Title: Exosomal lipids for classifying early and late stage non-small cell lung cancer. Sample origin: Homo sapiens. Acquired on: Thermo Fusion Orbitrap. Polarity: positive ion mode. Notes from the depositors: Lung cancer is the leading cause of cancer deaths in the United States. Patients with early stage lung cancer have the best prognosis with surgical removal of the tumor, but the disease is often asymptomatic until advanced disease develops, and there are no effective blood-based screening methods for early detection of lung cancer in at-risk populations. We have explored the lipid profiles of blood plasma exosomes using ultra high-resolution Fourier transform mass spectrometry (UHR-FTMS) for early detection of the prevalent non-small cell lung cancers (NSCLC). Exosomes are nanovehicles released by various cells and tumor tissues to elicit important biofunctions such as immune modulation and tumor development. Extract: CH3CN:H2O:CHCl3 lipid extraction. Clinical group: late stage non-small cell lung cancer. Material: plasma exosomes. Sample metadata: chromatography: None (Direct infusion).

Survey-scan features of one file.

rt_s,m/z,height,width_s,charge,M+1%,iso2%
68,389.257,1.1e6,32,-,-,-
68,900.801,1.0e6,22,-,-,-
74,788.614,1.2e5,32,-,-,-
79,344.228,3.4e6,48,-,-,-
79,298.186,1.7e5,48,-,-,-
84,544.333,1.4e5,48,-,-,-
90,900.801,9.8e5,22,-,-,-
90,173.448,4.4e5,38,-,-,-
90,690.391,1.9e5,59,-,-,-
90,653.422,1.5e5,48,-,-,-
90,522.339,1.4e5,22,-,-,-
90,573.440,1.3e5,48,-,-,-
95,634.876,3.8e5,91,-,-,-
95,702.863,2.8e5,113,-,-,-
111,313.210,1.6e5,81,-,-,-
117,592.318,1.3e5,27,-,-,-
122,470.260,1.3e5,22,-,-,-
127,294.939,1.7e5,48,-,-,-
133,437.186,1.7e5,70,-,-,-
133,270.978,1.5e5,118,-,-,-
138,499.275,1.9e5,43,-,-,-
143,750.559,1.5e6,32,1,48,-
143,900.801,1.1e6,65,-,-,-
143,778.590,1.1e6,38,-,-,-
143,417.218,2.6e5,118,-,-,-
143,574.307,2.4e5,65,-,-,-
143,698.541,2.3e5,54,-,-,-
143,891.718,1.9e5,54,-,-,-
143,618.333,1.9e5,43,-,-,-
149,173.449,6.3e5,54,-,-,-
149,221.117,3.8e5,38,-,-,-
149,622.364,2.5e5,65,-,-,-
149,620.349,2.4e5,32,-,-,-
149,568.406,2.3e5,65,-,-,-
154,244.263,3.2e7,97,1,16,1
154,432.280,2.1e7,65,1,20,2
154,476.307,1.9e7,65,1,22,1
154,288.290,1.8e7,118,1,17,-
154,520.333,1.2e7,65,1,24,2
154,272.295,1.2e7,97,1,17,-
154,344.228,8.5e6,65,1,11,-
154,564.359,7.8e6,65,1,29,-
154,195.102,6.8e6,54,1,9,-
154,193.122,6.2e6,32,1,14,-
154,316.321,6.0e6,118,1,19,-
154,560.328,5.4e6,38,1,27,-
154,300.202,4.1e6,102,1,15,-
154,271.274,4.0e6,38,1,16,-
154,472.275,3.9e6,38,1,22,-
154,279.232,3.9e6,32,1,17,-
154,235.169,3.9e6,54,1,14,-
154,327.201,3.6e6,38,1,12,-
154,764.574,2.7e6,32,1,52,-
154,304.285,2.6e6,38,1,21,-
154,228.269,2.3e6,65,-,-,-
154,200.237,1.9e6,38,-,-,-
154,272.258,1.8e6,108,1,19,-
154,652.412,1.8e6,38,1,27,-
154,694.496,1.7e6,32,1,42,-
154,299.306,1.6e6,65,-,-,-
154,503.325,1.6e6,48,-,-,-
154,302.269,1.2e6,102,-,-,-
154,332.316,1.1e6,65,1,25,-
154,736.433,1.1e6,38,-,-,-
154,283.175,1.0e6,38,-,-,-
154,249.185,1.0e6,32,-,-,-
154,268.263,1.0e6,129,-,-,-
154,564.499,9.9e5,32,1,25,-
154,255.159,9.8e5,32,-,-,-
154,384.223,9.4e5,38,-,-,-
154,300.290,9.0e5,108,-,-,-
154,696.438,8.7e5,32,-,-,-
154,473.399,8.1e5,32,1,45,-
154,862.684,7.8e5,65,1,52,-
154,284.258,7.5e5,113,-,-,-
154,569.454,6.9e5,59,-,-,-
154,514.322,6.8e5,38,-,-,-
154,430.265,6.3e5,38,-,-,-
154,277.180,6.2e5,38,-,-,-
154,646.401,5.7e5,97,-,-,-
154,369.384,5.4e5,32,-,-,-
154,260.258,5.3e5,38,-,-,-
154,578.338,5.3e5,32,-,-,-
154,446.254,5.2e5,32,-,-,-
154,205.159,5.1e5,32,-,-,-
154,690.427,5.0e5,38,-,-,-
154,700.484,4.9e5,38,-,-,-
154,239.128,4.9e5,27,-,-,-
154,658.468,4.8e5,32,-,-,-
154,333.204,4.5e5,32,-,-,-
154,253.180,4.2e5,32,-,-,-
154,446.260,4.1e5,38,-,-,-
154,582.458,4.1e5,38,-,-,-
154,734.453,4.1e5,54,-,-,-
154,558.312,4.0e5,38,-,-,-
154,241.143,3.9e5,32,-,-,-
154,251.164,3.9e5,43,-,-,-
154,470.296,3.9e5,108,-,-,-
154,256.263,3.8e5,38,-,-,-
154,606.370,3.7e5,38,-,-,-
